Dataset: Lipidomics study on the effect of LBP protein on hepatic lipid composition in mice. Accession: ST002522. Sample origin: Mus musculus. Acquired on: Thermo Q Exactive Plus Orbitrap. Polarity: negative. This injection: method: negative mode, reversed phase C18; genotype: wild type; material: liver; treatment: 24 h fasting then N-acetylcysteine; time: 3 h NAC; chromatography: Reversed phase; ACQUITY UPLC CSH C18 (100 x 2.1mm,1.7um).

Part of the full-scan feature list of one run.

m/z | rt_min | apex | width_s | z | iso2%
546.3539 | 4.35 | 1.1e5 | 30 | - | -
368.3169 | 4.35 | 9.5e4 | 18 | - | -
524.8494 | 4.35 | 7.7e4 | 28 | - | -
378.9183 | 4.37 | 7.3e5 | 30 | - | -
478.2939 | 4.37 | 7.1e5 | 14 | 1 | -
787.4565 | 4.37 | 3.3e5 | 11 | 1 | 16
483.2224 | 4.37 | 2.0e5 | 14 | 1 | -
431.2985 | 4.37 | 1.1e5 | 29 | - | -
581.3703 | 4.37 | 1.1e5 | 12 | - | -
669.4574 | 4.37 | 1.0e5 | 28 | - | -
767.4380 | 4.37 | 8.8e4 | 7 | - | -
398.8862 | 4.37 | 8.5e4 | 30 | - | -
353.1999 | 4.37 | 8.4e4 | 26 | - | -
388.8750 | 4.37 | 7.9e4 | 22 | - | -
424.1772 | 4.37 | 7.1e4 | 11 | - | -
236.0960 | 4.37 | 6.8e4 | 12 | - | -
532.8659 | 4.37 | 6.8e4 | 30 | - | -
882.5498 | 4.37 | 6.5e4 | 18 | - | -
400.9091 | 4.37 | 6.3e4 | 27 | - | -
514.8931 | 4.40 | 5.1e5 | 30 | - | -
304.9139 | 4.40 | 3.1e5 | 32 | - | -
500.2782 | 4.40 | 3.0e5 | 14 | 1 | -
473.2689 | 4.40 | 2.7e5 | 10 | - | -
339.1999 | 4.40 | 2.1e5 | 23 | - | -
813.4719 | 4.40 | 1.9e5 | 11 | 1 | -
233.9297 | 4.40 | 1.9e5 | 20 | - | -
327.2537 | 4.40 | 1.8e5 | 12 | - | -
309.1739 | 4.40 | 1.6e5 | 23 | - | -
794.4987 | 4.40 | 1.5e5 | 15 | 1 | -
493.2056 | 4.40 | 1.2e5 | 14 | - | -
301.2239 | 4.40 | 1.2e5 | 8 | - | -
288.9363 | 4.40 | 9.5e4 | 28 | - | -
309.2070 | 4.40 | 9.5e4 | 39 | - | -
464.3146 | 4.40 | 9.3e4 | 14 | - | -
697.3599 | 4.40 | 8.4e4 | 12 | 1 | -
391.2253 | 4.40 | 7.6e4 | 25 | - | -
514.2240 | 4.40 | 7.5e4 | 11 | - | -
807.5596 | 4.40 | 7.2e4 | 20 | - | -
430.9280 | 4.40 | 6.5e4 | 23 | - | -
297.1528 | 4.40 | 6.5e4 | 20 | - | -
392.8697 | 4.40 | 6.3e4 | 23 | - | -
463.2733 | 4.40 | 6.3e4 | 10 | - | -
452.2783 | 4.42 | 1.0e6 | 12 | 1 | 3
357.2799 | 4.42 | 9.2e5 | 8 | 1 | -
208.0645 | 4.42 | 6.9e5 | 12 | 1 | -
446.9058 | 4.42 | 5.7e5 | 29 | 1 | -
524.2783 | 4.42 | 5.3e5 | 14 | 1 | -
379.1794 | 4.42 | 5.3e5 | 18 | 1 | -
457.2977 | 4.42 | 5.2e5 | 14 | - | -
403.3065 | 4.42 | 4.9e5 | 10 | 1 | 14
310.9308 | 4.42 | 4.1e5 | 32 | - | -
639.5580 | 4.42 | 4.0e5 | 8 | 1 | -
316.9477 | 4.42 | 3.8e5 | 30 | - | -
452.9227 | 4.42 | 3.5e5 | 28 | - | -
1469.1844 | 4.42 | 3.3e5 | 11 | - | -
498.2292 | 4.42 | 3.1e5 | 8 | 1 | -
397.1686 | 4.42 | 2.9e5 | 19 | 1 | -
927.5605 | 4.42 | 2.3e5 | 11 | 1 | -
476.2781 | 4.42 | 2.2e5 | 12 | 1 | -
325.1842 | 4.42 | 2.2e5 | 23 | 1 | -
859.5711 | 4.42 | 2.2e5 | 12 | 1 | -
491.3199 | 4.42 | 2.1e5 | 8 | - | -
377.2728 | 4.42 | 1.9e5 | 23 | - | -
372.9013 | 4.42 | 1.9e5 | 32 | - | -
451.3251 | 4.42 | 1.7e5 | 12 | - | -
842.2819 | 4.42 | 1.6e5 | 10 | 1 | -
588.8985 | 4.42 | 1.5e5 | 28 | - | -
441.3029 | 4.42 | 1.2e5 | 25 | - | -
328.9036 | 4.42 | 1.2e5 | 30 | - | -
323.2591 | 4.42 | 9.7e4 | 10 | - | -
429.1787 | 4.42 | 9.5e4 | 14 | - | -
476.3417 | 4.42 | 9.1e4 | 7 | - | -
322.8866 | 4.42 | 8.6e4 | 28 | - | -
384.1775 | 4.42 | 8.2e4 | 10 | - | -
826.4885 | 4.42 | 8.2e4 | 23 | - | -
387.1142 | 4.42 | 7.7e4 | 17 | - | -
337.2052 | 4.42 | 7.0e4 | 15 | - | -
416.1428 | 4.42 | 7.0e4 | 22 | - | -
839.4888 | 4.42 | 7.0e4 | 12 | - | -
599.1259 | 4.42 | 6.1e4 | 11 | - | -
201.0763 | 4.42 | 6.1e4 | 25 | - | -
790.5869 | 4.44 | 1.1e6 | 12 | - | -
1470.1820 | 4.44 | 9.0e5 | 12 | 1 | 34
780.5222 | 4.44 | 7.6e5 | 11 | 1 | 22
649.4329 | 4.44 | 4.4e5 | 25 | 1 | -
242.9432 | 4.44 | 4.3e5 | 32 | - | -
743.3653 | 4.44 | 3.8e5 | 11 | 1 | -
393.2778 | 4.44 | 3.6e5 | 9 | 1 | 39
440.8889 | 4.44 | 3.6e5 | 28 | - | -
455.3184 | 4.44 | 3.6e5 | 23 | - | -
248.9608 | 4.44 | 3.5e5 | 32 | - | -
456.2184 | 4.44 | 3.2e5 | 15 | - | -
545.3501 | 4.44 | 3.1e5 | 30 | - | -
459.1287 | 4.44 | 2.8e5 | 16 | 1 | 39
848.5085 | 4.44 | 2.7e5 | 14 | 1 | 23
843.4892 | 4.44 | 2.2e5 | 11 | 1 | 48
456.1294 | 4.44 | 1.8e5 | 16 | - | -
841.4895 | 4.44 | 1.6e5 | 11 | - | -
842.4891 | 4.44 | 1.4e5 | 9 | - | -
840.4911 | 4.44 | 1.3e5 | 11 | - | -
458.1299 | 4.44 | 1.3e5 | 15 | - | -
650.8685 | 4.44 | 1.3e5 | 25 | - | -
1081.9053 | 4.44 | 1.2e5 | 8 | 1 | -
814.5259 | 4.44 | 1.1e5 | 12 | 1 | -
523.2526 | 4.44 | 1.0e5 | 8 | - | -
1063.6564 | 4.44 | 9.8e4 | 11 | 1 | -
1527.1062 | 4.44 | 8.9e4 | 11 | 1 | 49
456.8622 | 4.44 | 8.9e4 | 16 | - | -
314.2419 | 4.44 | 8.8e4 | 11 | - | -
509.3288 | 4.44 | 8.0e4 | 11 | - | -
386.2371 | 4.44 | 7.6e4 | 22 | - | -
894.5154 | 4.44 | 6.9e4 | 19 | - | -
529.1831 | 4.44 | 6.8e4 | 11 | - | -
778.5279 | 4.44 | 6.7e4 | 10 | - | -
424.9112 | 4.44 | 6.5e4 | 30 | - | -
619.4224 | 4.44 | 6.5e4 | 25 | - | -
718.8559 | 4.44 | 6.3e4 | 26 | - | -
453.1301 | 4.46 | 1.5e5 | 15 | - | -
455.2318 | 4.46 | 1.2e5 | 8 | - | -
455.1283 | 4.46 | 8.7e4 | 15 | - | -
544.3540 | 4.46 | 7.5e4 | 29 | - | -
533.1813 | 4.46 | 6.9e4 | 15 | - | -
277.1444 | 4.46 | 6.1e4 | 30 | - | -
535.1813 | 4.49 | 1.2e5 | 14 | - | -
837.4911 | 4.49 | 1.1e5 | 9 | - | -
426.2076 | 4.49 | 1.1e5 | 12 | - | -
460.8569 | 4.49 | 7.4e4 | 21 | - | -
639.4049 | 4.51 | 1.1e5 | 19 | 1 | -
532.1815 | 4.51 | 9.3e4 | 10 | - | -
733.3373 | 4.51 | 7.1e4 | 10 | - | -
512.2445 | 4.51 | 6.3e4 | 19 | - | -
781.5579 | 4.53 | 6.9e4 | 7 | - | -
808.5742 | 4.55 | 3.7e5 | 11 | 1 | 14
283.2640 | 4.55 | 1.5e5 | 18 | - | -
749.6120 | 4.55 | 9.8e4 | 8 | 1 | -
807.5772 | 4.55 | 9.8e4 | 8 | - | -
454.3222 | 4.55 | 9.1e4 | 22 | - | -
641.4217 | 4.55 | 6.9e4 | 15 | 1 | 71
440.2236 | 4.58 | 2.6e5 | 36 | - | -
655.3990 | 4.58 | 9.4e4 | 18 | 1 | -
456.3219 | 4.58 | 8.1e4 | 23 | - | -
637.4099 | 4.58 | 6.3e4 | 8 | - | -
931.5942 | 4.58 | 6.3e4 | 12 | - | -
830.5925 | 4.58 | 6.2e4 | 15 | 1 | -
457.2060 | 4.60 | 9.0e4 | 18 | 1 | -
508.3565 | 4.67 | 2.4e5 | 21 | 1 | -
688.4381 | 4.69 | 1.7e5 | 14 | 1 | 17
509.3301 | 4.69 | 1.6e5 | 10 | 1 | -
620.4120 | 4.69 | 8.0e4 | 11 | 1 | -
405.1949 | 4.69 | 7.4e4 | 8 | - | -
374.2701 | 4.69 | 6.4e4 | 12 | - | -
452.1872 | 4.72 | 3.9e5 | 11 | 1 | -
341.2695 | 4.72 | 2.3e5 | 13 | 1 | -
582.4147 | 4.72 | 2.0e5 | 14 | 1 | -
410.1767 | 4.72 | 1.8e5 | 14 | 1 | -
307.2642 | 4.72 | 1.4e5 | 11 | 1 | -
672.4436 | 4.72 | 1.2e5 | 8 | 1 | -
436.1921 | 4.72 | 9.7e4 | 11 | 1 | -
714.4540 | 4.72 | 7.8e4 | 10 | 1 | -
494.1972 | 4.72 | 6.0e4 | 10 | - | -
370.2785 | 4.74 | 1.3e5 | 17 | 1 | -
481.3349 | 4.74 | 6.7e4 | 13 | - | -
400.1567 | 4.79 | 1.9e5 | 27 | 1 | -
356.1635 | 4.79 | 9.6e4 | 32 | - | -
863.4882 | 4.79 | 7.0e4 | 11 | 1 | -
940.4827 | 4.79 | 6.4e4 | 11 | 1 | -
804.5072 | 4.81 | 4.6e5 | 11 | 1 | 15
872.4941 | 4.81 | 1.2e5 | 11 | 1 | 20
492.3460 | 4.83 | 8.4e5 | 13 | 1 | -
762.5355 | 4.86 | 6.9e5 | 11 | 1 | 15
447.3131 | 4.88 | 6.6e4 | 11 | - | -
493.3353 | 4.90 | 3.3e5 | 11 | 1 | -
423.3269 | 4.90 | 1.9e5 | 11 | 1 | -
518.3616 | 4.90 | 1.2e5 | 13 | 1 | -
789.4716 | 4.90 | 9.5e4 | 16 | 1 | -
424.1560 | 4.95 | 8.8e4 | 70 | - | -
430.3325 | 4.95 | 7.7e4 | 11 | 1 | -
384.1611 | 4.95 | 7.5e4 | 25 | - | -
655.4228 | 4.97 | 1.9e5 | 13 | 1 | -
701.4276 | 5.00 | 7.2e4 | 13 | 1 | -
839.4875 | 5.02 | 5.1e5 | 14 | 1 | 15
1091.5781 | 5.02 | 1.4e5 | 11 | 1 | 37
967.5721 | 5.02 | 8.2e4 | 13 | 1 | 48
494.3616 | 5.05 | 6.9e5 | 13 | 1 | 5
703.3671 | 5.09 | 4.9e5 | 10 | 1 | 17
589.3900 | 5.09 | 3.6e5 | 9 | 1 | -
414.1716 | 5.09 | 3.3e5 | 11 | 1 | -
579.3612 | 5.09 | 2.6e5 | 10 | 1 | 40
606.3810 | 5.09 | 1.6e5 | 13 | 1 | 11
657.3774 | 5.09 | 1.2e5 | 10 | 1 | -
398.1765 | 5.09 | 1.1e5 | 11 | 1 | -
543.3838 | 5.09 | 1.0e5 | 10 | 1 | -
556.3797 | 5.09 | 8.6e4 | 10 | 1 | -
638.4221 | 5.09 | 8.6e4 | 9 | 1 | -
650.4225 | 5.09 | 7.8e4 | 11 | 1 | -
367.1791 | 5.09 | 7.4e4 | 9 | - | -
763.4092 | 5.09 | 6.3e4 | 66 | 1 | -
1126.3740 | 5.12 | 6.7e4 | 61 | - | -
459.3270 | 5.14 | 3.0e5 | 10 | 1 | 8
615.4057 | 5.14 | 1.4e5 | 10 | 1 | -
729.3830 | 5.16 | 2.3e5 | 10 | 1 | 17
605.3770 | 5.16 | 1.1e5 | 9 | - | -
715.3673 | 5.16 | 9.2e4 | 10 | 1 | -
683.3931 | 5.19 | 6.6e4 | 11 | 1 | -
395.1894 | 5.23 | 3.7e5 | 11 | 1 | -
440.1871 | 5.26 | 1.5e5 | 10 | 1 | -
741.3831 | 5.26 | 9.5e4 | 9 | 1 | -
627.4054 | 5.26 | 6.5e4 | 9 | 1 | -
490.3572 | 5.31 | 1.0e5 | 9 | - | -
495.3501 | 5.33 | 6.5e4 | 10 | 1 | -
815.4877 | 5.35 | 7.3e5 | 20 | 1 | 14
741.4708 | 5.42 | 7.6e4 | 13 | 1 | -
1124.3763 | 5.47 | 8.0e4 | 62 | 1 | -
923.5066 | 5.49 | 3.3e5 | 108 | 1 | -
882.5510 | 5.49 | 1.9e5 | 35 | - | -
827.4881 | 5.49 | 9.2e4 | 10 | 1 | -
733.4151 | 5.49 | 6.7e4 | 13 | 1 | -
588.1706 | 5.52 | 2.2e5 | 10 | 1 | 21
459.2210 | 5.52 | 1.3e5 | 8 | 1 | -
578.1423 | 5.52 | 9.3e4 | 7 | 1 | 42
489.2530 | 5.54 | 8.4e5 | 10 | 1 | 11
624.4255 | 5.54 | 3.2e5 | 10 | 1 | 10
479.2242 | 5.54 | 2.6e5 | 10 | 1 | 40
459.3269 | 5.54 | 2.4e5 | 12 | 1 | -
1063.4500 | 5.54 | 9.8e4 | 11 | 1 | -
933.4910 | 5.56 | 9.0e5 | 10 | 1 | 19
750.5351 | 5.56 | 2.5e5 | 8 | 1 | 16
834.5514 | 5.56 | 2.5e5 | 19 | - | -
216.3758 | 5.56 | 2.5e5 | 8 | 2 | -
427.3216 | 5.56 | 1.3e5 | 8 | 1 | -
216.6265 | 5.56 | 1.2e5 | 8 | - | -
216.3824 | 5.56 | 1.0e5 | 8 | - | -
359.1532 | 5.56 | 8.1e4 | 11 | - | -
1137.4532 | 5.56 | 7.3e4 | 12 | 1 | -
923.4611 | 5.56 | 6.9e4 | 8 | 1 | 53
965.4274 | 5.56 | 6.8e4 | 8 | 1 | -
950.4783 | 5.56 | 6.8e4 | 8 | 1 | -
1001.4783 | 5.59 | 3.7e5 | 10 | 1 | 14
1069.4657 | 5.59 | 1.7e5 | 10 | 1 | 19
650.4402 | 5.59 | 1.1e5 | 10 | - | -
867.5568 | 5.59 | 1.1e5 | 21 | - | -
995.4615 | 5.59 | 1.0e5 | 11 | 1 | 24
1131.4371 | 5.59 | 7.0e4 | 8 | 1 | -
505.3326 | 5.61 | 3.7e5 | 7 | 1 | -
818.5558 | 5.61 | 3.2e5 | 8 | 1 | 14
987.6221 | 5.61 | 1.2e5 | 7 | 1 | -
781.4206 | 5.61 | 1.1e5 | 29 | 1 | 34
883.5542 | 5.61 | 8.7e4 | 36 | - | -
327.2904 | 5.63 | 1.1e5 | 12 | - | -
1122.3784 | 5.63 | 7.4e4 | 62 | - | -
619.3107 | 5.63 | 6.1e4 | 5 | - | -
590.4466 | 5.65 | 3.2e5 | 8 | 1 | -
765.4259 | 5.70 | 1.5e5 | 10 | 1 | 16
860.5655 | 5.70 | 1.5e5 | 11 | 1 | -
835.5541 | 5.70 | 1.2e5 | 21 | - | -
840.5390 | 5.72 | 6.4e4 | 11 | 1 | -
842.5550 | 5.75 | 2.5e5 | 7 | 1 | -
536.3890 | 5.75 | 1.0e5 | 11 | 1 | -
619.4222 | 5.75 | 6.7e4 | 19 | 1 | -
593.4069 | 5.75 | 6.3e4 | 14 | - | -
379.1582 | 5.77 | 4.8e5 | 7 | 1 | -
858.5513 | 5.77 | 2.3e5 | 11 | 1 | -
382.1789 | 5.77 | 1.5e5 | 11 | - | -
403.1579 | 5.77 | 1.5e5 | 7 | - | -
743.5110 | 5.77 | 1.3e5 | 10 | 1 | -
776.4876 | 5.77 | 1.3e5 | 13 | 1 | -
779.4043 | 5.77 | 1.2e5 | 7 | 1 | -
427.1578 | 5.77 | 9.1e4 | 14 | - | -
356.1602 | 5.77 | 7.1e4 | 14 | - | -
668.4396 | 5.79 | 2.8e5 | 7 | 1 | 10
682.4186 | 5.79 | 2.8e5 | 8 | - | -
733.4840 | 5.79 | 1.2e5 | 10 | 1 | 30
641.4204 | 5.82 | 3.9e5 | 15 | 1 | 42
655.3990 | 5.82 | 3.8e5 | 10 | 1 | -
819.5596 | 5.82 | 1.7e5 | 10 | - | -
684.4341 | 5.82 | 1.3e5 | 17 | - | -
683.4680 | 5.82 | 6.7e4 | 8 | - | -
853.5028 | 5.82 | 6.2e4 | 10 | 1 | -
791.4875 | 5.84 | 8.8e5 | 14 | 1 | -
605.4067 | 5.84 | 7.7e5 | 8 | 1 | 11
665.4279 | 5.84 | 7.5e5 | 10 | 1 | -
909.4905 | 5.84 | 6.3e5 | 8 | 1 | 18
210.3758 | 5.84 | 3.0e5 | 7 | - | -
412.1924 | 5.84 | 2.5e5 | 11 | 1 | -
977.4791 | 5.84 | 1.9e5 | 10 | 1 | -
210.6266 | 5.84 | 1.5e5 | 7 | - | -
1045.4656 | 5.84 | 1.5e5 | 10 | 1 | -
465.3043 | 5.84 | 1.3e5 | 10 | - | -
210.3822 | 5.84 | 1.1e5 | 7 | - | -
339.1997 | 5.84 | 1.1e5 | 12 | - | -
394.8911 | 5.84 | 1.0e5 | 10 | - | -
746.4981 | 5.84 | 1.0e5 | 15 | - | -
328.9035 | 5.84 | 9.5e4 | 13 | - | -
786.5082 | 5.84 | 8.4e4 | 8 | - | -
648.4485 | 5.84 | 8.1e4 | 5 | - | -
639.4039 | 5.84 | 8.0e4 | 22 | 1 | -
1039.4483 | 5.84 | 7.0e4 | 6 | - | -
210.6328 | 5.84 | 6.9e4 | 8 | - | -
862.4849 | 5.84 | 6.2e4 | 7 | - | -
402.1634 | 5.86 | 1.0e6 | 8 | 1 | 29
650.4594 | 5.86 | 9.9e5 | 8 | - | -
428.1873 | 5.86 | 9.7e5 | 11 | 1 | 8
293.1758 | 5.86 | 9.6e5 | 24 | 1 | -
651.4485 | 5.86 | 6.1e5 | 15 | 1 | 19
381.1950 | 5.86 | 5.9e5 | 10 | 1 | -
461.1444 | 5.86 | 5.2e5 | 10 | 1 | 34
208.0645 | 5.86 | 4.9e5 | 8 | - | -
479.3564 | 5.86 | 4.1e5 | 10 | 1 | -
917.5409 | 5.86 | 4.1e5 | 7 | 1 | -
399.1842 | 5.86 | 4.0e5 | 12 | 1 | -
778.5036 | 5.86 | 3.7e5 | 18 | 1 | -
316.9476 | 5.86 | 3.6e5 | 11 | - | -
458.1450 | 5.86 | 3.4e5 | 10 | - | -
455.1458 | 5.86 | 3.0e5 | 10 | 1 | 60
362.8753 | 5.86 | 3.0e5 | 11 | 1 | -
474.3620 | 5.86 | 2.9e5 | 6 | - | -
624.4036 | 5.86 | 2.9e5 | 8 | 1 | 37
299.9189 | 5.86 | 2.8e5 | 7 | - | -
446.9058 | 5.86 | 2.7e5 | 12 | - | -
514.8930 | 5.86 | 2.6e5 | 10 | - | -
390.8702 | 5.86 | 2.5e5 | 7 | - | -
310.9308 | 5.86 | 2.5e5 | 11 | - | -
460.1454 | 5.86 | 2.3e5 | 10 | - | -
418.1584 | 5.86 | 1.9e5 | 10 | 1 | 28
375.2723 | 5.86 | 1.8e5 | 8 | - | -
520.9100 | 5.86 | 1.7e5 | 10 | - | -
235.9258 | 5.86 | 1.7e5 | 11 | - | -
804.5196 | 5.86 | 1.6e5 | 13 | 1 | -
236.1052 | 5.86 | 1.6e5 | 24 | - | -
401.2715 | 5.86 | 1.5e5 | 8 | - | -
683.4366 | 5.86 | 1.3e5 | 10 | - | -
440.8888 | 5.86 | 1.3e5 | 11 | - | -
309.1736 | 5.86 | 1.3e5 | 11 | - | -
451.1771 | 5.86 | 1.3e5 | 7 | - | -
325.1843 | 5.86 | 1.2e5 | 10 | - | -
664.4610 | 5.86 | 1.2e5 | 7 | 1 | -
730.5032 | 5.86 | 1.2e5 | 10 | 1 | -
500.2783 | 5.86 | 1.1e5 | 11 | - | -
304.9139 | 5.86 | 1.0e5 | 17 | - | -
709.4882 | 5.86 | 1.0e5 | 7 | 1 | -
473.2827 | 5.86 | 1.0e5 | 14 | - | -
693.4959 | 5.86 | 9.3e4 | 6 | - | -
377.2729 | 5.86 | 8.8e4 | 22 | - | -
899.5300 | 5.86 | 8.7e4 | 8 | - | -
311.1688 | 5.86 | 8.7e4 | 8 | - | -
699.4320 | 5.86 | 8.7e4 | 12 | - | -
639.5392 | 5.86 | 8.7e4 | 6 | - | -
311.2016 | 5.86 | 7.8e4 | 19 | - | -
289.0678 | 5.86 | 7.8e4 | 11 | - | -
495.2217 | 5.86 | 7.7e4 | 7 | - | -
215.0321 | 5.86 | 7.6e4 | 11 | - | -
525.2817 | 5.86 | 7.4e4 | 11 | - | -
351.2517 | 5.86 | 7.1e4 | 7 | - | -
708.4696 | 5.86 | 7.0e4 | 14 | - | -
623.4103 | 5.86 | 6.9e4 | 11 | - | -
829.5032 | 5.86 | 6.5e4 | 7 | - | -
464.8785 | 5.86 | 6.4e4 | 11 | - | -
971.4605 | 5.86 | 6.4e4 | 6 | - | -
679.4425 | 5.86 | 6.1e4 | 10 | - | -
283.2641 | 5.89 | 1.1e6 | 8 | 1 | -
378.9184 | 5.89 | 4.2e5 | 10 | - | -
901.5457 | 5.89 | 3.9e5 | 8 | 1 | 15
248.9610 | 5.89 | 3.5e5 | 11 | - | -
232.9310 | 5.89 | 3.0e5 | 8 | 1 | -
384.9352 | 5.89 | 2.9e5 | 11 | - | -
459.1439 | 5.89 | 2.9e5 | 10 | - | -
452.9227 | 5.89 | 2.7e5 | 11 | - | -
243.0620 | 5.89 | 2.6e5 | 14 | - | -
538.1850 | 5.89 | 2.0e5 | 8 | - | -
649.4320 | 5.89 | 1.9e5 | 11 | - | -
657.4159 | 5.89 | 1.7e5 | 14 | 1 | 45
582.8816 | 5.89 | 1.6e5 | 10 | - | -
396.8906 | 5.89 | 1.5e5 | 13 | - | -
588.8982 | 5.89 | 1.4e5 | 8 | - | -
229.9369 | 5.89 | 1.3e5 | 8 | - | -
301.2178 | 5.89 | 1.3e5 | 10 | - | -
633.4379 | 5.89 | 1.1e5 | 21 | - | -
221.1543 | 5.89 | 1.1e5 | 17 | - | -
576.8644 | 5.89 | 1.1e5 | 13 | - | -
362.9408 | 5.89 | 1.1e5 | 10 | - | -
508.8760 | 5.89 | 1.0e5 | 11 | - | -
353.2001 | 5.89 | 9.9e4 | 8 | - | -
681.4214 | 5.89 | 9.8e4 | 11 | - | -
462.8796 | 5.89 | 8.4e4 | 10 | - | -
650.8687 | 5.89 | 8.2e4 | 7 | - | -
681.4538 | 5.89 | 7.7e4 | 14 | 1 | -
468.8967 | 5.89 | 7.4e4 | 11 | - | -
439.8885 | 5.89 | 7.3e4 | 8 | - | -
677.4663 | 5.89 | 7.3e4 | 6 | - | -
383.2184 | 5.89 | 6.9e4 | 7 | - | -
329.2698 | 5.89 | 6.8e4 | 7 | - | -
372.9014 | 5.89 | 6.8e4 | 10 | - | -
226.9656 | 5.89 | 6.7e4 | 10 | - | -
605.4660 | 5.91 | 3.9e5 | 7 | - | -
796.5131 | 5.91 | 3.1e5 | 8 | 1 | -
242.9432 | 5.91 | 2.3e5 | 12 | - | -
741.4715 | 5.91 | 1.9e5 | 8 | 1 | -
279.0388 | 5.91 | 8.8e4 | 14 | - | -
621.4373 | 5.91 | 7.3e4 | 10 | - | -
692.4696 | 5.93 | 4.9e5 | 7 | 1 | 10
